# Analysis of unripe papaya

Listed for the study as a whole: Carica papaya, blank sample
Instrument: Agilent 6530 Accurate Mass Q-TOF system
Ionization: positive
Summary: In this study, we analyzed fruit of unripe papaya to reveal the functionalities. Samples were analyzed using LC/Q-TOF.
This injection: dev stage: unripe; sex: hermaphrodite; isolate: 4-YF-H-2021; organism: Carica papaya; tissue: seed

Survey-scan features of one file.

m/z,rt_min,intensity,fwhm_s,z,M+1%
505.003,9.20,2.2e3,3,-,-
449.007,9.21,1.3e3,5,-,-
504.998,9.23,2.0e3,9,-,-
152.046,9.23,1.5e3,7,-,-
151.947,9.24,1.6e3,2,-,-
312.087,9.25,2.1e3,3,-,-
153.947,9.26,1.4e3,9,-,-
368.053,9.26,1.2e3,5,-,-
243.130,9.26,1.2e3,3,-,-
489.026,9.26,1.8e3,3,-,-
261.141,9.26,2.2e3,3,-,-
463.978,9.28,1.9e3,2,-,-
489.032,9.28,1.6e3,5,-,-
243.135,9.28,1.5e3,2,-,-
434.023,9.28,3.2e3,7,-,-
261.146,9.28,2.3e3,2,-,-
314.109,9.28,1.8e3,2,-,-
491.072,9.28,1.4e3,2,-,-
152.041,9.29,1.6e3,11,-,-
182.980,9.29,1.3e3,6,-,-
143.003,9.30,2.0e3,9,-,-
491.065,9.31,1.5e3,7,-,-
463.972,9.31,1.6e3,7,-,-
168.150,9.32,2.8e3,5,-,-
261.142,9.33,2.2e3,5,-,-
96.961,9.35,1.5e3,23,-,-
130.963,9.36,1.5e3,2,-,-
129.021,9.37,1.3e3,10,-,-
332.119,9.38,1.4e3,4,-,-
410.058,9.41,1.3e3,2,-,-
152.041,9.41,1.3e3,3,-,-
140.953,9.43,1.2e3,4,-,-
153.031,9.43,1.2e3,5,-,-
433.033,9.43,1.7e3,3,-,-
128.953,9.44,1.7e3,6,-,-
170.043,9.47,1.2e3,2,-,-
140.956,9.48,1.5e3,15,-,-
473.049,9.49,1.8e3,2,-,-
182.979,9.49,1.7e3,6,-,-
158.002,9.52,1.7e3,4,-,-
149.043,9.53,1.3e3,34,-,-
473.049,9.53,1.4e3,2,-,-
151.948,9.55,2.0e3,35,-,-
152.036,9.56,1.7e3,9,-,-
140.952,9.58,1.3e3,2,-,-
143.001,9.61,2.5e3,20,-,-
153.948,9.62,1.5e3,16,-,-
128.953,9.63,1.2e3,8,-,-
130.965,9.66,1.7e3,41,-,-
116.052,9.66,1.3e3,21,-,-
182.979,9.67,1.9e3,6,-,-
122.963,9.67,2.0e3,97,-,-
182.979,9.69,1.9e3,2,-,-
223.988,9.70,1.4e3,18,-,-
232.979,9.70,1.4e3,31,-,-
140.954,9.71,1.7e3,11,-,-
158.001,9.72,1.7e3,11,-,-
134.059,9.72,2.3e3,10,-,-
128.025,9.75,1.3e3,26,-,-
153.032,9.75,1.4e3,23,-,-
175.974,9.79,1.2e3,7,-,-
143.002,9.80,2.2e3,2,-,-
128.024,9.82,1.2e3,5,-,-
175.974,9.83,1.2e3,1,-,-
153.947,9.84,1.6e3,15,-,-
133.066,9.85,1.2e3,33,-,-
128.023,9.87,1.4e3,11,-,-
151.951,9.87,2.0e3,4,-,-
140.953,9.90,1.6e3,7,-,-
152.036,9.91,1.7e3,38,-,-
151.949,9.93,2.8e3,37,-,-
182.978,9.94,1.8e3,8,-,-
128.951,9.94,1.4e3,35,-,-
153.951,9.95,1.3e3,6,-,-
182.976,9.97,1.7e3,1,-,-
223.986,9.97,1.3e3,17,-,-
182.979,9.99,1.8e3,4,-,-
149.043,10.00,1.2e3,3,-,-
129.021,10.01,1.4e3,18,-,-
97.968,10.02,4.0e3,105,-,-
143.000,10.03,2.7e3,32,-,-
96.961,10.04,1.8e3,59,-,-
153.948,10.05,1.7e3,44,-,-
133.066,10.05,1.3e3,12,-,-
182.977,10.06,1.6e3,3,-,-
158.001,10.06,2.2e3,21,-,-
223.989,10.07,1.3e3,11,-,-
158.003,10.08,1.4e3,3,-,-
175.976,10.08,1.3e3,6,-,-
186.962,10.09,1.2e3,3,-,-
128.024,10.10,1.5e3,28,-,-
158.001,10.13,2.0e3,5,-,-
142.998,10.16,2.4e3,3,-,-
151.947,10.17,2.0e3,2,-,-
130.965,10.17,1.7e3,11,-,-
143.000,10.21,2.7e3,6,-,-
151.949,10.21,2.0e3,9,-,-
175.975,10.26,1.2e3,7,-,-
112.006,10.28,2.8e3,98,-,-
152.036,10.30,1.5e3,9,-,-
140.954,10.31,1.3e3,3,-,-
223.986,10.31,1.3e3,6,-,-
182.975,10.31,1.6e3,3,-,-
140.957,10.32,1.4e3,10,-,-
185.063,10.32,1.2e3,10,-,-
153.032,10.33,1.4e3,20,-,-
128.951,10.34,1.3e3,8,-,-
223.986,10.35,1.8e3,8,-,-
158.001,10.36,1.7e3,15,-,-
111.009,10.37,2.9e3,69,-,-
152.037,10.37,1.5e3,4,-,-
142.999,10.38,2.9e3,3,-,-
128.949,10.43,1.4e3,9,-,-
129.021,10.47,1.4e3,11,-,-
152.036,10.51,1.5e3,11,-,-
182.979,10.54,2.1e3,30,-,-
158.000,10.55,1.9e3,10,-,-
128.950,10.58,1.4e3,12,-,-
232.979,10.60,1.2e3,19,-,-
223.987,10.60,1.3e3,6,-,-
128.024,10.63,1.5e3,22,-,-
223.985,10.63,1.2e3,5,-,-
152.035,10.65,1.6e3,11,-,-
151.949,10.71,2.1e3,27,-,-
182.977,10.72,1.8e3,3,-,-
129.021,10.72,1.2e3,21,-,-
153.949,10.73,1.6e3,24,-,-
133.066,10.74,1.2e3,18,-,-
128.953,10.76,1.3e3,5,-,-
153.032,10.77,1.7e3,25,-,-
157.999,10.79,1.4e3,3,-,-
182.979,10.80,2.1e3,5,-,-
116.052,10.80,1.2e3,1,-,-
158.002,10.82,1.7e3,9,-,-
140.956,10.82,1.3e3,2,-,-
130.968,10.87,1.4e3,3,-,-
96.962,10.87,1.8e3,25,-,-
182.979,10.88,1.8e3,4,-,-
128.951,10.89,1.5e3,20,-,-
158.003,10.89,1.4e3,4,-,-
68.983,10.89,1.4e3,5,-,-
152.036,10.89,1.6e3,18,-,-
129.021,10.90,1.3e3,7,-,-
121.051,10.92,2.6e3,2,-,-
158.000,10.94,1.9e3,5,-,-
116.055,10.98,1.3e3,2,-,-
140.954,10.98,1.5e3,11,-,-
129.023,10.99,1.2e3,2,-,-
182.980,11.02,1.7e3,6,-,-
66.019,11.02,1.3e3,8,-,-
223.989,11.02,1.5e3,27,-,-
149.044,11.04,1.5e3,28,-,-
169.050,11.04,1.3e3,14,-,-
121.051,11.05,1.6e3,1,-,-
175.976,11.05,1.3e3,23,-,-
122.964,11.05,1.7e3,35,-,-
152.037,11.07,1.9e3,19,-,-
158.001,11.07,2.1e3,9,-,-
130.967,11.08,1.6e3,2,-,-
153.032,11.09,1.4e3,7,-,-
129.020,11.11,1.2e3,2,-,-
182.981,11.14,1.9e3,12,-,-
151.949,11.15,2.9e3,100,-,-
143.000,11.20,2.7e3,65,-,-
232.980,11.20,1.5e3,15,-,-
153.949,11.21,1.4e3,12,-,-
232.977,11.23,1.4e3,7,-,-
153.034,11.24,1.3e3,8,-,-
922.010,11.25,2.7e3,1,-,-
153.948,11.26,1.3e3,3,-,-
129.020,11.27,1.5e3,3,-,-
158.004,11.30,1.7e3,2,-,-
128.025,11.31,1.7e3,33,-,-
140.955,11.31,1.5e3,10,-,-
129.022,11.31,1.3e3,8,-,-
158.001,11.32,1.8e3,25,-,-
153.951,11.33,1.6e3,4,-,-
96.961,11.33,1.6e3,83,-,-
182.981,11.34,1.8e3,2,-,-
133.068,11.35,1.2e3,8,-,-
232.980,11.36,1.3e3,6,-,-
175.976,11.36,1.2e3,16,-,-
182.977,11.36,1.8e3,8,-,-
152.036,11.36,1.6e3,4,-,-
922.010,11.37,2.6e3,1,-,-
112.006,11.38,3.0e3,111,-,-
128.952,11.40,1.4e3,14,-,-
182.981,11.40,2.1e3,9,-,-
128.952,11.42,1.3e3,11,-,-
922.010,11.43,3.2e3,1,-,-
223.988,11.43,1.4e3,35,-,-
149.951,11.45,3.8e3,250,-,-
185.061,11.45,1.2e3,3,-,-
133.066,11.46,1.4e3,9,-,-
232.980,11.47,1.3e3,4,-,-
140.955,11.48,1.5e3,6,-,-
133.067,11.51,1.4e3,9,-,-
129.019,11.51,1.3e3,3,-,-
128.025,11.51,1.5e3,7,-,-
153.948,11.52,1.5e3,13,-,-
143.002,11.53,2.2e3,3,-,-
121.051,11.53,2.2e3,1,-,-
111.009,11.55,3.0e3,152,-,-
153.950,11.56,1.6e3,3,-,-
185.064,11.56,1.3e3,5,-,-
153.948,11.57,1.3e3,17,-,-
232.977,11.60,1.7e3,8,-,-
133.065,11.61,1.5e3,2,-,-
128.950,11.62,1.6e3,7,-,-
129.021,11.62,1.2e3,10,-,-
182.979,11.67,1.8e3,7,-,-
140.954,11.68,1.4e3,11,-,-
158.000,11.69,2.0e3,39,-,-
152.036,11.69,2.0e3,14,-,-
133.066,11.69,1.8e3,11,-,-
232.979,11.69,1.4e3,4,-,-
142.959,11.73,1.2e3,17,-,-
175.974,11.77,1.2e3,22,-,-
182.976,11.78,1.8e3,3,-,-
223.985,11.79,1.2e3,2,-,-
169.050,11.80,1.2e3,13,-,-
140.953,11.80,1.2e3,2,-,-
128.023,11.82,1.8e3,60,-,-
182.980,11.85,2.0e3,8,-,-
176.927,11.86,1.2e3,3,-,-
153.946,11.87,1.4e3,4,-,-
130.964,11.90,1.8e3,23,-,-
185.064,11.91,1.2e3,5,-,-
153.948,11.92,1.6e3,4,-,-
128.949,11.92,1.3e3,6,-,-
133.066,11.94,1.6e3,15,-,-
153.031,11.95,1.4e3,24,-,-
182.977,11.96,2.1e3,11,-,-
223.986,11.99,1.3e3,20,-,-
223.989,12.01,1.3e3,2,-,-
68.982,12.01,1.3e3,7,-,-
175.974,12.02,1.3e3,20,-,-
139.963,12.03,1.2e3,3,-,-
128.951,12.07,1.4e3,12,-,-
140.953,12.09,1.6e3,17,-,-
129.020,12.09,1.5e3,23,-,-
182.977,12.09,1.9e3,2,-,-
129.020,12.13,1.3e3,5,-,-
133.066,12.14,1.8e3,43,-,-
128.950,12.17,1.4e3,30,-,-
232.977,12.18,1.9e3,41,-,-
185.064,12.18,1.3e3,6,-,-
140.953,12.22,1.5e3,15,-,-
116.052,12.25,1.8e3,37,-,-
182.977,12.28,1.8e3,18,-,-
130.964,12.28,1.5e3,19,-,-
153.948,12.31,1.9e3,62,-,-
129.020,12.32,1.2e3,26,-,-
232.978,12.38,1.8e3,40,-,-
152.035,12.38,1.5e3,36,-,-
140.953,12.41,1.7e3,8,-,-
140.955,12.46,1.3e3,2,-,-
157.999,12.47,1.4e3,9,-,-
182.978,12.48,1.7e3,3,-,-
182.976,12.52,2.0e3,7,-,-
142.999,12.53,3.1e3,121,-,-
153.031,12.53,1.5e3,14,-,-
140.955,12.53,1.4e3,6,-,-
149.043,12.58,2.5e3,70,-,-
128.024,12.60,1.4e3,10,-,-
158.001,12.60,1.5e3,5,-,-
231.168,12.62,2.4e3,13,-,-
182.973,12.62,1.4e3,3,-,-
140.952,12.63,1.3e3,7,-,-
182.978,12.67,1.5e3,3,-,-
128.951,12.75,1.2e3,18,-,-
128.024,12.81,1.5e3,53,-,-
384.246,12.83,1.6e3,14,-,-
116.052,12.83,1.6e3,12,-,-
182.980,12.84,1.3e3,2,-,-
367.147,12.92,2.3e3,21,-,-
182.976,12.94,1.7e3,5,-,-
158.000,12.95,1.4e3,5,-,-
182.974,13.02,1.5e3,2,-,-
130.964,13.02,1.5e3,32,-,-
232.977,13.06,1.2e3,6,-,-
128.950,13.06,1.2e3,7,-,-
152.036,13.07,1.5e3,12,-,-
182.975,13.07,1.5e3,4,-,-
367.146,13.08,1.6e3,7,-,-
182.978,13.09,1.5e3,3,-,-
153.030,13.14,1.2e3,6,-,-
140.952,13.16,1.4e3,4,-,-
230.172,13.20,1.2e3,6,-,-
158.000,13.21,1.8e3,36,-,-
367.143,13.21,1.2e3,2,-,-
182.975,13.21,1.4e3,6,-,-
367.148,13.22,1.2e3,5,-,-
140.954,13.26,1.5e3,15,-,-
128.950,13.27,1.3e3,14,-,-
182.976,13.34,1.5e3,3,-,-
114.090,13.35,2.5e3,11,-,-
223.104,13.36,1.2e3,9,-,-
182.974,13.36,1.4e3,10,-,-
130.964,13.39,1.6e3,15,-,-
140.953,13.40,1.3e3,5,-,-
229.154,13.43,1.4e3,2,-,-
152.036,13.46,1.3e3,14,-,-
384.245,13.51,1.8e3,11,1,29
229.154,13.52,1.3e3,4,-,-
182.979,13.54,1.3e3,2,-,-
143.003,13.55,2.0e3,3,-,-
192.064,13.57,1.2e3,4,-,-
229.151,13.58,1.7e3,12,-,-
151.948,13.60,2.0e3,14,-,-
140.953,13.60,1.2e3,7,-,-
346.149,13.60,1.3e3,3,-,-
580.291,13.60,1.3e3,12,-,-
369.022,13.60,1.2e3,8,-,-
148.073,13.61,1.7e3,9,-,-
334.133,13.62,2.3e3,2,-,-
189.554,13.63,3.3e3,9,2,36
169.542,13.63,2.0e3,7,-,-
198.061,13.63,2.5e3,8,-,-
391.204,13.63,1.2e3,11,-,-
399.055,13.64,1.7e3,9,-,-
85.028,13.64,1.6e3,7,-,-
145.048,13.64,3.8e3,7,-,-
143.007,13.64,2.1e3,6,-,-
279.083,13.64,1.5e3,4,-,-
651.177,13.65,1.9e3,5,1,44
489.121,13.65,1.3e3,5,-,-
152.035,13.65,1.4e3,15,-,-
170.040,13.66,1.8e3,2,-,-
170.043,13.67,1.7e3,11,-,-
434.234,13.68,2.7e3,20,-,-
299.096,13.70,3.2e3,7,-,-
136.060,13.70,1.9e3,7,-,-
300.092,13.73,1.5e3,6,-,-
158.000,13.76,2.1e3,34,-,-
129.023,13.78,1.4e3,5,-,-
159.089,13.84,1.3e3,8,-,-
182.978,13.84,1.2e3,3,-,-
128.949,13.85,1.2e3,6,-,-
153.947,13.85,1.3e3,9,-,-
189.072,13.86,2.7e3,6,-,-
206.098,13.87,3.4e3,7,1,11
146.058,13.87,1.7e3,9,-,-
152.035,13.88,1.3e3,11,-,-
128.950,13.90,1.2e3,3,-,-
128.023,13.91,1.4e3,18,-,-
274.199,13.97,1.7e3,6,-,-
274.196,13.99,1.4e3,2,-,-
223.986,14.02,1.7e3,38,-,-
182.973,14.02,1.6e3,11,-,-
182.976,14.08,1.2e3,3,-,-
391.204,14.09,1.5e3,11,-,-
140.953,14.14,1.6e3,23,-,-
158.000,14.17,1.4e3,6,-,-
218.100,14.18,1.5e3,5,-,-
130.964,14.21,1.6e3,6,-,-
128.950,14.22,1.4e3,25,-,-
182.970,14.24,1.3e3,2,-,-
284.073,14.25,4.1e3,7,-,-
152.036,14.28,1.5e3,17,-,-
391.202,14.28,1.3e3,5,-,-
157.083,14.30,1.4e3,10,-,-
182.973,14.31,1.4e3,14,-,-
117.090,14.31,1.4e3,29,-,-
135.100,14.31,2.2e3,28,-,-
231.168,14.35,4.1e3,6,-,-
182.971,14.35,1.2e3,4,-,-
157.081,14.37,1.2e3,6,-,-
152.035,14.40,1.3e3,5,-,-
256.188,14.42,2.7e3,8,-,-
158.001,14.43,1.8e3,21,-,-
135.098,14.43,1.5e3,2,-,-
59.049,14.44,3.2e3,28,-,-
140.953,14.46,1.3e3,14,-,-
393.219,14.47,1.5e3,10,-,-
182.972,14.48,1.3e3,5,-,-
151.948,14.52,1.7e3,25,-,-
182.971,14.57,1.3e3,4,-,-
418.399,14.59,1.9e3,4,-,-
157.999,14.60,1.4e3,2,-,-
114.090,14.61,1.3e3,12,-,-
223.985,14.61,1.4e3,2,-,-
155.151,14.62,1.2e3,6,-,-
223.986,14.63,1.6e3,32,-,-
158.000,14.65,1.5e3,9,-,-
130.963,14.65,1.2e3,16,-,-
182.973,14.71,1.4e3,6,-,-
143.000,14.75,2.5e3,143,-,-
152.036,14.76,1.4e3,21,-,-
182.970,14.80,1.4e3,3,-,-
149.045,14.81,1.6e3,6,-,-
351.099,14.83,2.7e3,5,-,-
367.073,14.84,1.7e3,5,-,-
176.047,14.84,2.2e3,3,2,22
221.126,14.86,1.9e3,6,-,-
151.946,14.87,1.2e3,2,-,-
157.999,14.88,1.4e3,2,-,-
152.034,14.89,1.2e3,4,-,-
158.002,14.90,1.5e3,2,-,-
111.009,14.91,2.0e3,4,-,-
